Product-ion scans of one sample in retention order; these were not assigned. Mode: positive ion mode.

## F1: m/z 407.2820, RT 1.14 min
- pico 177.147 intens. 7
- pico 198.984 intens. 14
- pico 201.042 intens. 9
- pico 213.014 intens. 7
- pico 361.141 intens. 17
- pico 379.125 intens. 10
- pico 387.118 intens. 10
- pico 388.128 intens. 12
- pico 389.126 intens. 100
- pico 390.119 intens. 20

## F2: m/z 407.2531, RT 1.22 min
- pico 177.160 intens. 10
- pico 198.956 intens. 12
- pico 201.021 intens. 5
- pico 213.025 intens. 5
- pico 321.049 intens. 6
- pico 361.137 intens. 17
- pico 379.187 intens. 14
- pico 388.118 intens. 15
- pico 389.141 intens. 100
- pico 390.109 intens. 24

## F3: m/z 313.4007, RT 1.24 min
- pico 216.979 intens. 23
- pico 239.139 intens. 43
- pico 257.267 intens. 53
- pico 267.181 intens. 26
- pico 268.081 intens. 31
- pico 271.074 intens. 45
- pico 294.025 intens. 45
- pico 295.145 intens. 77
- pico 296.176 intens. 100
- pico 297.082 intens. 26

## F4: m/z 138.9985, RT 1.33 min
- pico 110.136 intens. 100
- pico 119.042 intens. 65

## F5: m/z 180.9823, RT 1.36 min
- pico 109.086 intens. 11
- pico 111.146 intens. 6
- pico 135.178 intens. 7
- pico 137.165 intens. 22
- pico 139.061 intens. 100
- pico 149.022 intens. 6
- pico 157.927 intens. 3
- pico 163.069 intens. 58
- pico 163.914 intens. 11
- pico 172.053 intens. 10

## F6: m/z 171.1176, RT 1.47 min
- pico 101.021 intens. 25
- pico 106.989 intens. 21
- pico 125.131 intens. 59
- pico 129.001 intens. 12
- pico 133.115 intens. 26
- pico 151.146 intens. 100
- pico 154.958 intens. 28
- pico 168.835 intens. 39

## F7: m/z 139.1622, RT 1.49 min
- pico 118.959 intens. 100

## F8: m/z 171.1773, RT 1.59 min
- pico 109.115 intens. 37
- pico 128.928 intens. 13
- pico 129.119 intens. 24
- pico 130.866 intens. 14
- pico 135.150 intens. 17
- pico 141.033 intens. 14
- pico 151.055 intens. 100

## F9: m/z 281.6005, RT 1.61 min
- pico 135.095 intens. 21
- pico 136.994 intens. 17
- pico 147.154 intens. 22
- pico 191.144 intens. 14
- pico 245.145 intens. 28
- pico 247.176 intens. 100
- pico 262.050 intens. 14
- pico 262.934 intens. 16
- pico 263.163 intens. 32
- pico 265.183 intens. 49

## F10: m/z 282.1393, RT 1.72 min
- pico 137.039 intens. 16
- pico 147.089 intens. 24
- pico 149.166 intens. 36
- pico 177.098 intens. 17
- pico 244.951 intens. 20
- pico 246.201 intens. 14
- pico 247.201 intens. 100
- pico 262.035 intens. 59
- pico 263.199 intens. 39
- pico 265.198 intens. 92

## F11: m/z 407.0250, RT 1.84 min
- pico 198.988 intens. 19
- pico 200.997 intens. 6
- pico 281.042 intens. 7
- pico 321.092 intens. 6
- pico 361.196 intens. 16
- pico 379.147 intens. 9
- pico 387.116 intens. 27
- pico 388.085 intens. 11
- pico 389.126 intens. 100
- pico 390.109 intens. 24

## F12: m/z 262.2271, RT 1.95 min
- pico 126.074 intens. 22
- pico 177.071 intens. 100
- pico 179.035 intens. 9
- pico 202.075 intens. 14
- pico 204.021 intens. 21
- pico 219.084 intens. 31
- pico 220.075 intens. 89
- pico 234.051 intens. 15
- pico 244.058 intens. 64
- pico 245.090 intens. 6

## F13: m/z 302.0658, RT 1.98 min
- pico 173.179 intens. 8
- pico 189.013 intens. 12
- pico 242.114 intens. 9
- pico 259.087 intens. 12
- pico 265.086 intens. 13
- pico 282.025 intens. 8
- pico 282.249 intens. 8
- pico 283.112 intens. 100
- pico 284.038 intens. 67
- pico 285.174 intens. 25

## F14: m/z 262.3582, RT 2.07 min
- pico 126.050 intens. 15
- pico 177.058 intens. 85
- pico 192.115 intens. 9
- pico 202.066 intens. 16
- pico 204.016 intens. 24
- pico 219.072 intens. 26
- pico 220.062 intens. 100
- pico 221.064 intens. 15
- pico 234.086 intens. 17
- pico 244.071 intens. 64

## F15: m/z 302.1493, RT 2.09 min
- pico 199.763 intens. 8
- pico 216.959 intens. 8
- pico 242.068 intens. 8
- pico 265.071 intens. 9
- pico 282.209 intens. 9
- pico 283.078 intens. 100
- pico 283.300 intens. 22
- pico 284.065 intens. 60
- pico 285.057 intens. 10
- pico 285.212 intens. 9

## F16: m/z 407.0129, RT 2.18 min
- pico 177.185 intens. 9
- pico 198.989 intens. 16
- pico 201.084 intens. 7
- pico 213.012 intens. 8
- pico 361.207 intens. 15
- pico 379.181 intens. 13
- pico 387.104 intens. 33
- pico 388.174 intens. 15
- pico 389.145 intens. 100
- pico 390.148 intens. 12

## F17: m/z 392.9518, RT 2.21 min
- pico 149.018 intens. 100
- pico 166.957 intens. 27
- pico 198.993 intens. 23
- pico 268.156 intens. 81
- pico 269.170 intens. 30
- pico 279.141 intens. 42
- pico 334.202 intens. 28
- pico 373.229 intens. 36
- pico 376.278 intens. 46
- pico 377.247 intens. 33

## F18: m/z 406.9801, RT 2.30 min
- pico 177.156 intens. 7
- pico 199.010 intens. 22
- pico 212.969 intens. 7
- pico 281.019 intens. 6
- pico 361.130 intens. 17
- pico 379.131 intens. 10
- pico 387.122 intens. 35
- pico 388.122 intens. 11
- pico 389.116 intens. 100
- pico 390.110 intens. 34

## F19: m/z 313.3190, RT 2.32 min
- pico 198.116 intens. 30
- pico 237.241 intens. 34
- pico 239.068 intens. 34
- pico 253.157 intens. 28
- pico 265.987 intens. 54
- pico 293.783 intens. 58
- pico 295.235 intens. 100
- pico 296.153 intens. 34
- pico 296.328 intens. 37
- pico 297.106 intens. 53

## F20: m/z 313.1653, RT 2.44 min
- pico 109.137 intens. 30
- pico 219.077 intens. 28
- pico 229.053 intens. 31
- pico 257.208 intens. 27
- pico 268.040 intens. 32
- pico 293.116 intens. 76
- pico 294.084 intens. 52
- pico 295.074 intens. 100
- pico 296.305 intens. 57
- pico 297.040 intens. 45

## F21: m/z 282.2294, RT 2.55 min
- pico 142.141 intens. 14
- pico 149.076 intens. 19
- pico 191.191 intens. 22
- pico 226.122 intens. 15
- pico 245.176 intens. 25
- pico 247.192 intens. 100
- pico 262.085 intens. 17
- pico 263.227 intens. 33
- pico 265.178 intens. 69
- pico 266.254 intens. 23

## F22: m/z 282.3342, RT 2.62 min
- pico 135.124 intens. 16
- pico 149.081 intens. 14
- pico 163.127 intens. 14
- pico 191.195 intens. 15
- pico 221.047 intens. 16
- pico 247.236 intens. 99
- pico 248.185 intens. 23
- pico 263.040 intens. 25
- pico 263.259 intens. 19
- pico 265.239 intens. 100

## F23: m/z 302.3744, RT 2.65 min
- pico 137.135 intens. 29
- pico 138.155 intens. 10
- pico 166.082 intens. 100
- pico 167.005 intens. 7
- pico 217.013 intens. 8
- pico 257.977 intens. 10
- pico 282.963 intens. 27
- pico 283.180 intens. 14
- pico 284.101 intens. 16
- pico 285.070 intens. 10

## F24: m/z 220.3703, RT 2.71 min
- pico 154.990 intens. 11
- pico 161.084 intens. 65
- pico 173.095 intens. 19
- pico 175.093 intens. 26
- pico 177.116 intens. 10
- pico 178.048 intens. 31
- pico 190.970 intens. 13
- pico 199.991 intens. 12
- pico 200.967 intens. 100
- pico 202.049 intens. 76

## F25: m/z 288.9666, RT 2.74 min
- pico 164.960 intens. 31
- pico 175.098 intens. 35
- pico 189.033 intens. 22
- pico 203.164 intens. 27
- pico 211.043 intens. 33
- pico 253.172 intens. 29
- pico 261.088 intens. 29
- pico 269.123 intens. 43
- pico 270.072 intens. 32
- pico 271.076 intens. 100

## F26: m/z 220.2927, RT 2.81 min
- pico 117.975 intens. 27
- pico 161.109 intens. 43
- pico 176.991 intens. 19
- pico 183.053 intens. 14
- pico 185.991 intens. 13
- pico 200.211 intens. 20
- pico 200.963 intens. 100
- pico 201.106 intens. 21
- pico 202.026 intens. 96
- pico 202.991 intens. 17

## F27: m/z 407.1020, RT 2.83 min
- pico 177.141 intens. 10
- pico 198.976 intens. 21
- pico 201.047 intens. 6
- pico 213.013 intens. 6
- pico 361.147 intens. 20
- pico 379.037 intens. 9
- pico 387.116 intens. 32
- pico 388.121 intens. 6
- pico 389.138 intens. 100
- pico 390.156 intens. 22

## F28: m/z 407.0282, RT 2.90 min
- pico 177.212 intens. 7
- pico 198.970 intens. 16
- pico 281.011 intens. 9
- pico 321.010 intens. 8
- pico 361.058 intens. 7
- pico 379.141 intens. 12
- pico 387.159 intens. 19
- pico 388.046 intens. 8
- pico 389.151 intens. 100
- pico 390.139 intens. 13

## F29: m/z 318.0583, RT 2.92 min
- pico 231.011 intens. 30
- pico 261.030 intens. 22
- pico 271.051 intens. 35
- pico 283.045 intens. 67
- pico 288.167 intens. 26
- pico 289.276 intens. 19
- pico 298.103 intens. 31
- pico 299.177 intens. 100
- pico 300.022 intens. 26
- pico 301.099 intens. 97

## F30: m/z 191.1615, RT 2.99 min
- pico 119.044 intens. 4
- pico 120.068 intens. 9
- pico 132.021 intens. 3
- pico 143.053 intens. 3
- pico 144.949 intens. 6
- pico 154.928 intens. 10
- pico 155.166 intens. 2
- pico 161.999 intens. 30
- pico 163.120 intens. 7
- pico 173.049 intens. 100

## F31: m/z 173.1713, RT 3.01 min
- pico 124.991 intens. 31
- pico 126.934 intens. 21
- pico 127.089 intens. 9
- pico 138.991 intens. 100
- pico 140.958 intens. 8
- pico 142.959 intens. 31
- pico 148.809 intens. 14
- pico 148.963 intens. 7
- pico 153.087 intens. 13
- pico 155.009 intens. 12

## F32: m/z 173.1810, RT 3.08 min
- pico 111.112 intens. 30
- pico 125.165 intens. 43
- pico 131.022 intens. 26
- pico 131.984 intens. 6
- pico 135.116 intens. 25
- pico 140.865 intens. 18
- pico 148.995 intens. 23
- pico 149.834 intens. 38
- pico 153.108 intens. 100
- pico 154.928 intens. 15

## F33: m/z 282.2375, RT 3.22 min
- pico 149.110 intens. 17
- pico 163.120 intens. 27
- pico 198.220 intens. 16
- pico 245.175 intens. 40
- pico 247.212 intens. 100
- pico 248.154 intens. 17
- pico 262.065 intens. 27
- pico 263.160 intens. 70
- pico 264.025 intens. 35
- pico 265.182 intens. 98

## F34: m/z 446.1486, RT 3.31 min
- pico 266.969 intens. 16
- pico 310.189 intens. 15
- pico 358.963 intens. 16
- pico 384.997 intens. 27
- pico 386.007 intens. 17
- pico 386.998 intens. 50
- pico 403.090 intens. 15
- pico 415.971 intens. 18
- pico 427.141 intens. 26
- pico 430.947 intens. 100

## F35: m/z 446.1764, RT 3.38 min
- pico 311.023 intens. 52
- pico 398.868 intens. 53
- pico 400.123 intens. 53
- pico 401.924 intens. 45
- pico 404.003 intens. 64
- pico 417.099 intens. 38
- pico 427.221 intens. 100
- pico 427.848 intens. 44
- pico 428.119 intens. 86
- pico 429.090 intens. 74

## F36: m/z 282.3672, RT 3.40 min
- pico 133.147 intens. 14
- pico 149.196 intens. 22
- pico 165.165 intens. 14
- pico 177.153 intens. 31
- pico 245.176 intens. 21
- pico 247.204 intens. 78
- pico 248.175 intens. 22
- pico 263.069 intens. 48
- pico 264.135 intens. 27
- pico 265.191 intens. 100

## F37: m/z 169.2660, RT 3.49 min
- pico 108.928 intens. 43
- pico 126.019 intens. 27
- pico 130.959 intens. 23
- pico 139.053 intens. 41
- pico 149.045 intens. 100
- pico 151.073 intens. 86

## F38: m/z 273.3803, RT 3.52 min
- pico 143.146 intens. 20
- pico 144.076 intens. 100
- pico 214.065 intens. 11
- pico 216.209 intens. 10
- pico 231.072 intens. 21
- pico 245.150 intens. 31
- pico 254.074 intens. 50
- pico 255.051 intens. 64
- pico 256.013 intens. 58
- pico 257.079 intens. 10

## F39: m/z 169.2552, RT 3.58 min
- pico 106.017 intens. 10
- pico 107.071 intens. 49
- pico 111.134 intens. 19
- pico 121.145 intens. 18
- pico 125.146 intens. 11
- pico 149.039 intens. 100
- pico 150.173 intens. 8
- pico 151.053 intens. 20

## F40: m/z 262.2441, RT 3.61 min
- pico 157.996 intens. 6
- pico 177.086 intens. 100
- pico 202.027 intens. 7
- pico 203.978 intens. 20
- pico 219.048 intens. 24
- pico 220.047 intens. 25
- pico 232.045 intens. 8
- pico 234.072 intens. 11
- pico 243.053 intens. 8
- pico 244.076 intens. 23

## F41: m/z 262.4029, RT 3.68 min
- pico 157.963 intens. 33
- pico 175.986 intens. 30
- pico 177.047 intens. 100
- pico 203.924 intens. 64
- pico 215.048 intens. 26
- pico 218.022 intens. 45
- pico 219.044 intens. 31
- pico 220.096 intens. 25
- pico 244.076 intens. 38
- pico 245.084 intens. 26

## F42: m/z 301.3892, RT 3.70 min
- pico 282.126 intens. 22
- pico 283.070 intens. 100
- pico 284.054 intens. 14

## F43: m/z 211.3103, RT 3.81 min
- pico 123.116 intens. 46
- pico 125.112 intens. 46
- pico 149.113 intens. 65
- pico 151.022 intens. 33
- pico 167.131 intens. 71
- pico 173.226 intens. 36
- pico 175.178 intens. 28
- pico 183.090 intens. 79
- pico 191.047 intens. 97
- pico 193.069 intens. 100

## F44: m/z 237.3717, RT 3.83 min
- pico 108.067 intens. 8
- pico 118.052 intens. 100
- pico 149.978 intens. 6
- pico 175.116 intens. 6
- pico 177.080 intens. 11
- pico 189.146 intens. 6
- pico 191.067 intens. 6
- pico 195.007 intens. 15
- pico 217.116 intens. 26
- pico 219.078 intens. 11

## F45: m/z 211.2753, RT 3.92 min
- pico 149.126 intens. 49
- pico 151.089 intens. 38
- pico 167.034 intens. 23
- pico 173.100 intens. 41
- pico 175.122 intens. 19
- pico 179.008 intens. 19
- pico 191.115 intens. 100
- pico 191.892 intens. 40
- pico 192.090 intens. 47
- pico 193.026 intens. 46

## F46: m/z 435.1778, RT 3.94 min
- pico 300.083 intens. 9
- pico 310.085 intens. 5
- pico 312.090 intens. 39
- pico 313.091 intens. 10
- pico 406.082 intens. 19
- pico 415.249 intens. 9
- pico 416.200 intens. 100
- pico 417.160 intens. 22
- pico 418.076 intens. 28
- pico 419.067 intens. 6

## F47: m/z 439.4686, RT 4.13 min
- pico 169.110 intens. 13
- pico 240.119 intens. 34
- pico 257.158 intens. 31
- pico 271.112 intens. 6
- pico 350.223 intens. 7
- pico 393.228 intens. 9
- pico 411.223 intens. 100
- pico 412.198 intens. 22
- pico 421.208 intens. 37
- pico 422.155 intens. 11

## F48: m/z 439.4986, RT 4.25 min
- pico 169.096 intens. 15
- pico 240.133 intens. 35
- pico 257.141 intens. 32
- pico 271.133 intens. 8
- pico 350.168 intens. 7
- pico 368.140 intens. 7
- pico 411.227 intens. 100
- pico 412.209 intens. 26
- pico 421.201 intens. 46
- pico 422.196 intens. 11

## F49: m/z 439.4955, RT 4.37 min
- pico 169.089 intens. 11
- pico 240.111 intens. 41
- pico 257.131 intens. 32
- pico 271.171 intens. 10
- pico 350.162 intens. 7
- pico 368.206 intens. 7
- pico 411.231 intens. 100
- pico 412.230 intens. 20
- pico 421.197 intens. 42
- pico 422.182 intens. 13

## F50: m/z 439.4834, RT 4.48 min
- pico 169.110 intens. 13
- pico 240.134 intens. 33
- pico 257.112 intens. 24
- pico 271.102 intens. 7
- pico 368.208 intens. 6
- pico 394.213 intens. 6
- pico 411.235 intens. 100
- pico 412.230 intens. 22
- pico 421.218 intens. 42
- pico 422.222 intens. 11

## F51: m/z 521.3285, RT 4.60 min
- pico 214.063 intens. 8
- pico 232.079 intens. 10
- pico 283.068 intens. 6
- pico 290.072 intens. 9
- pico 375.206 intens. 9
- pico 485.295 intens. 5
- pico 486.053 intens. 5
- pico 503.172 intens. 91
- pico 504.159 intens. 100
- pico 505.144 intens. 29

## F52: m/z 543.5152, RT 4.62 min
- pico 396.159 intens. 10
- pico 397.148 intens. 37
- pico 398.158 intens. 13
- pico 415.124 intens. 51
- pico 416.150 intens. 18
- pico 428.168 intens. 8
- pico 498.142 intens. 100
- pico 499.197 intens. 26
- pico 526.153 intens. 59
- pico 527.101 intens. 11

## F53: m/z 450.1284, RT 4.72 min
- pico 196.041 intens. 54
- pico 214.044 intens. 30
- pico 235.075 intens. 16
- pico 396.118 intens. 33
- pico 397.087 intens. 12
- pico 414.110 intens. 58
- pico 415.098 intens. 17
- pico 430.117 intens. 16
- pico 432.110 intens. 100
- pico 433.118 intens. 25

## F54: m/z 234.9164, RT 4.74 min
- pico 109.114 intens. 11
- pico 125.053 intens. 15
- pico 169.165 intens. 10
- pico 173.060 intens. 31
- pico 175.134 intens. 14
- pico 191.073 intens. 100
- pico 205.119 intens. 25
- pico 215.138 intens. 17
- pico 216.168 intens. 12
- pico 217.126 intens. 36

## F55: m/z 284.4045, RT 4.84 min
- pico 128.119 intens. 3
- pico 139.172 intens. 2
- pico 157.131 intens. 31
- pico 199.119 intens. 100
- pico 200.113 intens. 10
- pico 213.128 intens. 24
- pico 237.145 intens. 5
- pico 247.158 intens. 3
- pico 265.171 intens. 4
- pico 267.195 intens. 5

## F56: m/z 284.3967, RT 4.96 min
- pico 128.124 intens. 6
- pico 139.158 intens. 5
- pico 157.167 intens. 30
- pico 199.136 intens. 100
- pico 200.077 intens. 8
- pico 213.180 intens. 20
- pico 223.132 intens. 11
- pico 247.255 intens. 14
- pico 265.181 intens. 16
- pico 267.079 intens. 12

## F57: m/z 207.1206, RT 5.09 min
- pico 131.084 intens. 36
- pico 147.141 intens. 52
- pico 154.991 intens. 31
- pico 161.101 intens. 33
- pico 173.054 intens. 83
- pico 175.109 intens. 53
- pico 177.197 intens. 100
- pico 187.183 intens. 28
- pico 188.934 intens. 36
- pico 189.078 intens. 31

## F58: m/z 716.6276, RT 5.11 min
- pico 251.138 intens. 30
- pico 354.066 intens. 37
- pico 372.166 intens. 24
- pico 390.239 intens. 31
- pico 408.234 intens. 39
- pico 570.314 intens. 60
- pico 571.315 intens. 20
- pico 697.350 intens. 17
- pico 698.320 intens. 100
- pico 699.337 intens. 50

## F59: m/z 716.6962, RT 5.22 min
- pico 354.079 intens. 100
- pico 384.063 intens. 45
- pico 386.085 intens. 38
- pico 392.106 intens. 33
- pico 394.133 intens. 32
- pico 408.206 intens. 40
- pico 697.207 intens. 38
- pico 698.260 intens. 65
- pico 699.071 intens. 39
- pico 700.277 intens. 59

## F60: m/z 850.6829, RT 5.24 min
- pico 378.306 intens. 4
- pico 380.243 intens. 2
- pico 396.287 intens. 25
- pico 397.313 intens. 6
- pico 558.299 intens. 4
- pico 704.407 intens. 100
- pico 705.362 intens. 46
- pico 706.390 intens. 12

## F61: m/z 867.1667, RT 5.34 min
- pico 380.355 intens. 4
- pico 394.376 intens. 5
- pico 412.304 intens. 38
- pico 413.317 intens. 10
- pico 414.297 intens. 5
- pico 720.380 intens. 100
- pico 721.386 intens. 54
- pico 722.402 intens. 40
- pico 850.433 intens. 22
- pico 864.470 intens. 4

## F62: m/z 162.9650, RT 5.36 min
- pico 105.066 intens. 13
- pico 116.934 intens. 4
- pico 119.078 intens. 100
- pico 121.082 intens. 5

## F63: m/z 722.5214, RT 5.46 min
- pico 396.283 intens. 2
- pico 414.314 intens. 31
- pico 415.335 intens. 10
- pico 576.321 intens. 100
- pico 577.335 intens. 25
- pico 578.300 intens. 7
- pico 720.406 intens. 3

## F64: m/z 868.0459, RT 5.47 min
- pico 378.314 intens. 9
- pico 414.302 intens. 24
- pico 415.328 intens. 8
- pico 576.341 intens. 5
- pico 722.403 intens. 100
- pico 723.359 intens. 41
- pico 724.423 intens. 7
- pico 850.482 intens. 8
- pico 851.439 intens. 4
- pico 866.422 intens. 4

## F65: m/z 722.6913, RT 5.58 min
- pico 378.314 intens. 37
- pico 396.308 intens. 26
- pico 397.341 intens. 10
- pico 414.314 intens. 40
- pico 576.334 intens. 98
- pico 577.292 intens. 30
- pico 704.373 intens. 100
- pico 705.388 intens. 48
- pico 706.358 intens. 10
- pico 720.343 intens. 23

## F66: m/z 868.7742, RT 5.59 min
- pico 414.340 intens. 16
- pico 415.343 intens. 6
- pico 720.337 intens. 7
- pico 722.386 intens. 74
- pico 723.375 intens. 32
- pico 724.390 intens. 14
- pico 850.479 intens. 100
- pico 851.419 intens. 43
- pico 852.414 intens. 15
- pico 866.438 intens. 45

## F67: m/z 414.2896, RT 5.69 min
- pico 336.137 intens. 10
- pico 353.124 intens. 6
- pico 354.145 intens. 20
- pico 355.201 intens. 7
- pico 364.120 intens. 53
- pico 365.145 intens. 18
- pico 382.116 intens. 100
- pico 383.104 intens. 22
- pico 396.137 intens. 80
- pico 397.140 intens. 20

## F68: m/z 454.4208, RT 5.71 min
- pico 310.993 intens. 13
- pico 314.104 intens. 11
- pico 381.124 intens. 42
- pico 393.083 intens. 10
- pico 394.165 intens. 10
- pico 411.108 intens. 15
- pico 422.153 intens. 16
- pico 424.115 intens. 18
- pico 436.131 intens. 100
- pico 437.184 intens. 24

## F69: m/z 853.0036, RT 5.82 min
- pico 380.292 intens. 3
- pico 398.311 intens. 30
- pico 399.376 intens. 9
- pico 560.374 intens. 4
- pico 706.380 intens. 100
- pico 707.399 intens. 48
- pico 708.367 intens. 11

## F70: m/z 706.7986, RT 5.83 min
- pico 366.326 intens. 3
- pico 380.272 intens. 3
- pico 381.300 intens. 4
- pico 398.327 intens. 35
- pico 399.338 intens. 9
- pico 560.333 intens. 100
- pico 561.341 intens. 41
- pico 562.317 intens. 9

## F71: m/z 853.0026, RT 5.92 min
- pico 398.316 intens. 25
- pico 399.364 intens. 7
- pico 560.367 intens. 3
- pico 706.430 intens. 100
- pico 707.369 intens. 50
- pico 708.407 intens. 14

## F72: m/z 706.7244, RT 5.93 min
- pico 380.290 intens. 3
- pico 396.304 intens. 3
- pico 398.332 intens. 29
- pico 399.373 intens. 14
- pico 558.343 intens. 5
- pico 559.325 intens. 7
- pico 560.345 intens. 100
- pico 561.356 intens. 37
- pico 562.373 intens. 5
- pico 704.389 intens. 34

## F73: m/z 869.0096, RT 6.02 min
- pico 398.296 intens. 39
- pico 399.356 intens. 14
- pico 454.152 intens. 14
- pico 560.360 intens. 8
- pico 706.399 intens. 95
- pico 707.394 intens. 39
- pico 708.468 intens. 12
- pico 722.412 intens. 100
- pico 723.391 intens. 31
- pico 724.423 intens. 13

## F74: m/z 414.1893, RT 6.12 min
- pico 352.104 intens. 19
- pico 354.131 intens. 27
- pico 364.142 intens. 83
- pico 367.073 intens. 21
- pico 380.112 intens. 27
- pico 382.103 intens. 75
- pico 383.134 intens. 26
- pico 394.091 intens. 28
- pico 396.143 intens. 100
- pico 397.129 intens. 37

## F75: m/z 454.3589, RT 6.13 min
- pico 381.112 intens. 11
- pico 393.156 intens. 11
- pico 396.164 intens. 10
- pico 408.162 intens. 100
- pico 422.135 intens. 10
- pico 424.105 intens. 16
- pico 435.203 intens. 12
- pico 436.128 intens. 61
- pico 437.120 intens. 32
- pico 438.161 intens. 50

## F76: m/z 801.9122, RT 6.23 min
- pico 300.206 intens. 25
- pico 436.206 intens. 21
- pico 454.239 intens. 30
- pico 484.278 intens. 19
- pico 571.242 intens. 31
- pico 684.375 intens. 66
- pico 685.396 intens. 20
- pico 783.473 intens. 100
- pico 784.437 intens. 37
- pico 785.420 intens. 20

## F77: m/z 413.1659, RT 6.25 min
- pico 336.136 intens. 20
- pico 352.088 intens. 31
- pico 354.120 intens. 37
- pico 364.084 intens. 58
- pico 380.111 intens. 33
- pico 382.093 intens. 73
- pico 394.132 intens. 31
- pico 395.166 intens. 18
- pico 396.130 intens. 100
- pico 397.187 intens. 20

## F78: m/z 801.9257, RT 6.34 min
- pico 424.123 intens. 37
- pico 425.137 intens. 20
- pico 454.205 intens. 52
- pico 505.081 intens. 62
- pico 571.251 intens. 40
- pico 656.317 intens. 23
- pico 657.286 intens. 28
- pico 684.360 intens. 60
- pico 783.493 intens. 100
- pico 784.481 intens. 56

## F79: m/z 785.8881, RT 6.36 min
- pico 254.133 intens. 41
- pico 367.164 intens. 48
- pico 438.248 intens. 61
- pico 538.254 intens. 28
- pico 555.262 intens. 79
- pico 640.356 intens. 37
- pico 668.367 intens. 100
- pico 669.346 intens. 33
- pico 767.432 intens. 75
- pico 768.438 intens. 40

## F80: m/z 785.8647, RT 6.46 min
- pico 254.102 intens. 26
- pico 367.144 intens. 32
- pico 438.211 intens. 35
- pico 538.160 intens. 25
- pico 555.255 intens. 68
- pico 640.336 intens. 24
- pico 668.383 intens. 87
- pico 669.363 intens. 27
- pico 767.410 intens. 100
- pico 768.424 intens. 44

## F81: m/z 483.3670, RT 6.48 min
- pico 389.061 intens. 45
- pico 403.077 intens. 38
- pico 405.055 intens. 23
- pico 406.077 intens. 73
- pico 421.080 intens. 91
- pico 422.108 intens. 24
- pico 433.111 intens. 23
- pico 464.144 intens. 19
- pico 465.092 intens. 100
- pico 466.104 intens. 60

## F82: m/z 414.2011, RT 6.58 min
- pico 336.122 intens. 4
- pico 354.121 intens. 19
- pico 355.156 intens. 5
- pico 364.141 intens. 34
- pico 365.130 intens. 14
- pico 378.134 intens. 3
- pico 382.132 intens. 100
- pico 383.093 intens. 21
- pico 396.130 intens. 51
- pico 397.110 intens. 18

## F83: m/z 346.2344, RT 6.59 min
- pico 254.247 intens. 6
- pico 272.241 intens. 5
- pico 284.329 intens. 6
- pico 292.302 intens. 19
- pico 293.335 intens. 7
- pico 310.281 intens. 100
- pico 311.315 intens. 20
- pico 326.302 intens. 11
- pico 328.312 intens. 68
- pico 329.288 intens. 12

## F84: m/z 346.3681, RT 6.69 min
- pico 254.303 intens. 6
- pico 272.231 intens. 8
- pico 284.307 intens. 7
- pico 292.305 intens. 22
- pico 293.344 intens. 5
- pico 310.274 intens. 100
- pico 311.277 intens. 18
- pico 326.312 intens. 8
- pico 328.307 intens. 54
- pico 329.309 intens. 9

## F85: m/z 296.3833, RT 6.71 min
- pico 133.112 intens. 15
- pico 147.164 intens. 16
- pico 189.155 intens. 21
- pico 217.101 intens. 100
- pico 218.163 intens. 5
- pico 235.221 intens. 4
- pico 261.166 intens. 3
- pico 277.078 intens. 3
- pico 278.172 intens. 77
- pico 279.223 intens. 10

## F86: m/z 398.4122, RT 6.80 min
- pico 157.013 intens. 68
- pico 183.085 intens. 59
- pico 196.022 intens. 37
- pico 327.221 intens. 100
- pico 328.304 intens. 46
- pico 366.175 intens. 59
- pico 380.148 intens. 58
- pico 381.082 intens. 57
- pico 382.177 intens. 63
- pico 383.263 intens. 83

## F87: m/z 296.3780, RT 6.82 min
- pico 133.130 intens. 13
- pico 147.081 intens. 15
- pico 189.144 intens. 21
- pico 217.117 intens. 100
- pico 235.143 intens. 4
- pico 253.115 intens. 3
- pico 261.168 intens. 3
- pico 277.173 intens. 22
- pico 278.203 intens. 71
- pico 279.287 intens. 11

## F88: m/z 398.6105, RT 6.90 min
- pico 147.151 intens. 27
- pico 320.119 intens. 34
- pico 327.353 intens. 27
- pico 337.163 intens. 38
- pico 338.146 intens. 33
- pico 348.103 intens. 44
- pico 351.189 intens. 28
- pico 366.117 intens. 85
- pico 380.142 intens. 100
- pico 381.201 intens. 70

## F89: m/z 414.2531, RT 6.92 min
- pico 336.139 intens. 30
- pico 352.168 intens. 14
- pico 354.150 intens. 40
- pico 364.119 intens. 90
- pico 365.121 intens. 30
- pico 382.139 intens. 100
- pico 383.141 intens. 21
- pico 394.148 intens. 13
- pico 396.134 intens. 58
- pico 397.153 intens. 13

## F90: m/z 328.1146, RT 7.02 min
- pico 291.255 intens. 4
- pico 308.289 intens. 100
- pico 309.262 intens. 26
- pico 310.279 intens. 39
- pico 311.233 intens. 4

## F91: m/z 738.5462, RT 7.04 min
- pico 306.065 intens. 7
- pico 419.148 intens. 11
- pico 434.125 intens. 7
- pico 508.235 intens. 62
- pico 509.208 intens. 16
- pico 621.225 intens. 62
- pico 622.192 intens. 15
- pico 718.357 intens. 7
- pico 720.404 intens. 100
- pico 721.393 intens. 45

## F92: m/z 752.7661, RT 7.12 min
- pico 320.159 intens. 10
- pico 433.201 intens. 18
- pico 434.329 intens. 3
- pico 451.177 intens. 6
- pico 522.227 intens. 74
- pico 523.227 intens. 24
- pico 635.244 intens. 77
- pico 636.247 intens. 17
- pico 734.425 intens. 100
- pico 735.419 intens. 40

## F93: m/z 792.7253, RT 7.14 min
- pico 437.349 intens. 7
- pico 629.384 intens. 4
- pico 647.382 intens. 8
- pico 744.388 intens. 4
- pico 756.468 intens. 10
- pico 757.402 intens. 5
- pico 762.507 intens. 9
- pico 774.422 intens. 100
- pico 775.360 intens. 37
- pico 776.418 intens. 11

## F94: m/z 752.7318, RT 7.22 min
- pico 320.123 intens. 10
- pico 433.140 intens. 16
- pico 434.172 intens. 5
- pico 451.261 intens. 7
- pico 522.229 intens. 53
- pico 523.216 intens. 14
- pico 635.271 intens. 67
- pico 636.257 intens. 22
- pico 734.419 intens. 100
- pico 735.424 intens. 45

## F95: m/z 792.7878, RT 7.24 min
- pico 437.335 intens. 12
- pico 534.222 intens. 9
- pico 629.266 intens. 6
- pico 647.303 intens. 14
- pico 756.393 intens. 12
- pico 762.450 intens. 9
- pico 763.411 intens. 6
- pico 774.417 intens. 100
- pico 775.374 intens. 40
- pico 776.437 intens. 11

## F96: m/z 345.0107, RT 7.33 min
- pico 253.091 intens. 11
- pico 269.078 intens. 19
- pico 286.136 intens. 54
- pico 296.122 intens. 12
- pico 297.088 intens. 26
- pico 308.305 intens. 36
- pico 309.305 intens. 13
- pico 314.141 intens. 23
- pico 326.289 intens. 100
- pico 327.305 intens. 17

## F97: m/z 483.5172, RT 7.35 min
- pico 214.072 intens. 37
- pico 215.142 intens. 12
- pico 232.040 intens. 10
- pico 447.035 intens. 9
- pico 452.211 intens. 8
- pico 453.169 intens. 7
- pico 464.207 intens. 12
- pico 465.285 intens. 32
- pico 466.220 intens. 100
- pico 467.246 intens. 33

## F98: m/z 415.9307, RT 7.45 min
- pico 234.069 intens. 30
- pico 252.079 intens. 39
- pico 266.080 intens. 52
- pico 284.099 intens. 29
- pico 382.103 intens. 25
- pico 384.144 intens. 40
- pico 396.112 intens. 95
- pico 397.141 intens. 33
- pico 398.139 intens. 100
- pico 399.135 intens. 24

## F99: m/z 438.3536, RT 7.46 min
- pico 274.068 intens. 31
- pico 295.128 intens. 24
- pico 360.064 intens. 11
- pico 392.114 intens. 36
- pico 393.125 intens. 15
- pico 406.151 intens. 13
- pico 419.164 intens. 32
- pico 420.154 intens. 100
- pico 421.169 intens. 54
- pico 422.215 intens. 12

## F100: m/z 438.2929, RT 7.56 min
- pico 238.190 intens. 43
- pico 247.132 intens. 100
- pico 248.152 intens. 48
- pico 265.111 intens. 84
- pico 266.145 intens. 100
- pico 267.167 intens. 39
- pico 393.249 intens. 58
- pico 419.204 intens. 63
- pico 420.144 intens. 82
- pico 421.208 intens. 72

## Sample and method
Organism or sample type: Fungi
Mass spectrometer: amaZon X
Preparation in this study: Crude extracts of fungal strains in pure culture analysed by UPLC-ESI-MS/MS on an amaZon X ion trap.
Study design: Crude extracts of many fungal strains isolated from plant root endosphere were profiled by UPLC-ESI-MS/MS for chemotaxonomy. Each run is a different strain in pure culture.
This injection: method: UPLC-ESI-MS/MS, amaZon X; material: crude extract of pure fungal culture; setting: root endosphere isolate
Dataset: Metabolomics-based chemotaxonomy of root endophytic fungi - UPLC-ESI-MS/MS dataset
Keywords: Endophytes, Fungi
Accession: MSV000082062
